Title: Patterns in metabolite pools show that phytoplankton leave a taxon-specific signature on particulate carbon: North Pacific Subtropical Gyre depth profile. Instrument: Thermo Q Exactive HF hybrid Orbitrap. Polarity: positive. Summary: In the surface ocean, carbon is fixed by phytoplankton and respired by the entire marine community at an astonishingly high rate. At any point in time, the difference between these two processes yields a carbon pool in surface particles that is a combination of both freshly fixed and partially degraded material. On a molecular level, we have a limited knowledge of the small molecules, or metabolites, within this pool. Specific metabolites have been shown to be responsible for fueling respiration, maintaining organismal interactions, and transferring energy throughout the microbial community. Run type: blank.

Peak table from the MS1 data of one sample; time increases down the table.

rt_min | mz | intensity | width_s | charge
0.76 | 121.029 | 1.5e5 | 1 | -
0.76 | 98.524 | 1.3e5 | 4 | -
0.76 | 127.123 | 1.2e5 | 4 | -
0.76 | 146.081 | 9.4e4 | 6 | -
0.76 | 186.124 | 9.3e4 | 6 | -
0.76 | 149.129 | 8.3e4 | 3 | -
0.76 | 176.140 | 5.2e4 | 1 | -
0.77 | 150.113 | 4.7e5 | 2 | -
0.77 | 130.087 | 3.9e5 | 6 | -
0.77 | 134.081 | 3.7e5 | 5 | -
0.77 | 112.087 | 3.0e5 | 8 | -
0.77 | 111.056 | 2.7e5 | 188 | -
0.77 | 136.097 | 2.4e5 | 3 | -
0.77 | 140.118 | 2.3e5 | 7 | -
0.77 | 96.081 | 2.2e5 | 4 | -
0.77 | 159.113 | 2.1e5 | 5 | -
0.77 | 110.522 | 2.0e5 | 2 | -
0.77 | 134.118 | 1.8e5 | 4 | -
0.77 | 148.097 | 1.8e5 | 4 | -
0.77 | 125.108 | 1.7e5 | 4 | -
0.77 | 144.102 | 1.6e5 | 6 | -
0.77 | 163.108 | 1.5e5 | 5 | -
0.77 | 114.103 | 1.5e5 | 5 | -
0.77 | 145.134 | 1.5e5 | 3 | -
0.77 | 139.087 | 1.3e5 | 2 | -
0.77 | 150.076 | 1.0e5 | 4 | -
0.77 | 132.113 | 9.6e4 | 5 | -
0.77 | 172.145 | 9.4e4 | 3 | -
0.77 | 173.129 | 9.4e4 | 3 | -
0.77 | 171.113 | 8.4e4 | 2 | -
0.77 | 164.029 | 7.1e4 | 2 | -
0.77 | 164.092 | 6.0e4 | 1 | -
0.77 | 146.042 | 4.5e5 | 1 | -
0.77 | 98.061 | 3.7e5 | 6 | -
0.77 | 149.092 | 3.5e5 | 5 | -
0.77 | 174.014 | 3.1e5 | 1 | -
0.77 | 255.029 | 3.0e5 | 1 | -
0.77 | 152.046 | 2.8e5 | 3 | -
0.77 | 193.009 | 2.7e5 | 2 | -
0.77 | 213.037 | 2.3e5 | 2 | -
